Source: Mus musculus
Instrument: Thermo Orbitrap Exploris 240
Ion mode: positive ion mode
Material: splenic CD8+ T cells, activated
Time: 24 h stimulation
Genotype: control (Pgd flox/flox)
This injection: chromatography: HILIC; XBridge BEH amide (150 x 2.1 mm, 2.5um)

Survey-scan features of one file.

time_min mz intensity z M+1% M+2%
1.14 132.102 1.0e6 - - -
1.19 167.154 2.2e6 - - -
1.23 150.128 1.1e6 - - -
1.44 122.096 1.9e6 - - -
1.51 139.123 3.6e6 - - -
1.51 159.149 2.0e6 - - -
1.51 164.143 1.1e6 - - -
1.57 122.096 1.9e6 - - -
1.84 157.133 6.8e6 - - -
1.86 139.123 9.3e6 1 8 -
1.86 159.149 2.2e6 - - -
1.86 184.181 2.0e6 - - -
1.86 167.154 1.9e6 - - -
1.86 210.196 1.6e6 1 9 -
1.86 141.139 1.4e6 - - -
1.86 132.102 1.2e6 - - -
1.88 560.386 9.0e6 1 36 6
1.89 122.096 2.4e6 - - -
1.89 633.476 1.7e6 1 38 8
1.89 643.424 1.4e6 1 40 -
1.89 164.143 1.4e6 - - -
1.89 150.128 1.3e6 - - -
1.89 178.159 1.0e6 - - -
1.89 599.398 7.8e5 1 40 -
1.91 532.354 2.9e7 1 35 6
1.91 504.324 1.0e7 1 31 5
1.91 545.350 4.9e6 1 34 6
1.91 586.402 9.9e5 1 37 7
1.91 618.392 7.6e5 1 40 7
1.93 559.215 7.2e5 1 37 5
1.98 139.123 5.6e6 - - -
2.00 122.096 2.1e6 - - -
2.09 355.063 1.5e6 1 17 3
2.11 122.096 1.9e6 - - -
2.20 529.248 2.3e6 1 31 4
2.20 167.154 1.3e6 - - -
2.20 484.190 8.6e5 1 27 -
2.22 372.293 5.1e6 1 23 4
2.26 344.262 8.5e6 1 21 4
2.26 670.274 1.2e6 1 37 -
2.27 330.246 9.7e5 1 16 4
2.27 625.215 7.5e5 1 34 6
2.29 316.231 1.5e6 1 16 4
2.31 850.252 2.1e6 1 78 60
2.31 804.265 1.5e6 1 70 49
2.31 178.159 1.1e6 - - -
2.31 924.271 1.0e6 1 84 62
2.31 878.284 9.5e5 1 78 62
2.31 719.346 9.0e5 1 29 -
2.31 775.555 8.2e5 1 53 -
2.32 708.512 2.3e7 1 49 12
2.32 736.544 8.1e6 1 49 13
2.32 702.215 4.2e6 1 64 47
2.32 776.234 3.1e6 1 73 55
2.32 721.508 2.0e6 1 49 11
2.32 730.246 1.9e6 1 63 43
2.32 150.128 1.3e6 - - -
2.32 466.176 8.4e5 1 22 -
2.32 256.175 7.3e5 1 10 -
2.34 680.481 1.6e7 1 47 11
2.34 628.196 4.7e6 1 56 38
2.34 149.023 2.9e6 1 10 -
2.34 122.096 2.5e6 - - -
2.34 656.228 2.2e6 1 53 35
2.34 536.429 1.0e6 1 28 -
2.34 546.400 8.2e5 1 25 -
2.35 436.343 2.7e7 1 29 4
2.35 663.454 7.3e6 1 45 9
2.35 464.374 5.5e6 1 29 4
2.35 554.177 4.6e6 1 46 26
2.35 407.386 3.6e6 1 22 -
2.35 582.208 2.9e6 1 50 26
2.35 654.333 1.5e6 1 36 7
2.35 518.369 1.1e6 1 27 -
2.35 449.338 9.4e5 1 26 -
2.37 391.284 4.8e7 1 27 4
2.37 149.024 4.4e6 1 7 -
2.37 463.131 2.4e6 1 35 20
2.37 279.159 2.2e6 1 15 -
2.37 538.445 1.8e6 1 28 5
2.37 480.158 8.9e5 - - -
2.38 340.358 4.5e6 1 22 2
2.38 508.189 2.4e6 1 36 20
2.40 336.313 2.2e7 1 20 1
2.40 371.102 3.5e6 1 26 14
2.40 326.342 3.1e6 1 20 -
2.40 351.324 2.3e6 1 15 -
2.40 389.113 2.2e6 1 24 15
2.40 445.121 2.1e6 1 32 17
2.40 288.269 8.8e5 1 18 -
2.40 246.152 8.6e5 - - -
2.42 312.327 5.8e6 1 21 1
2.42 298.311 3.3e6 1 16 -
2.42 297.083 2.5e6 - - -
2.42 223.064 1.4e6 - - -
2.42 167.055 9.0e5 - - -
2.42 149.045 8.6e5 - - -
2.42 434.171 8.5e5 1 19 14
2.43 260.238 5.4e6 1 18 -
2.43 430.244 3.1e6 1 21 3
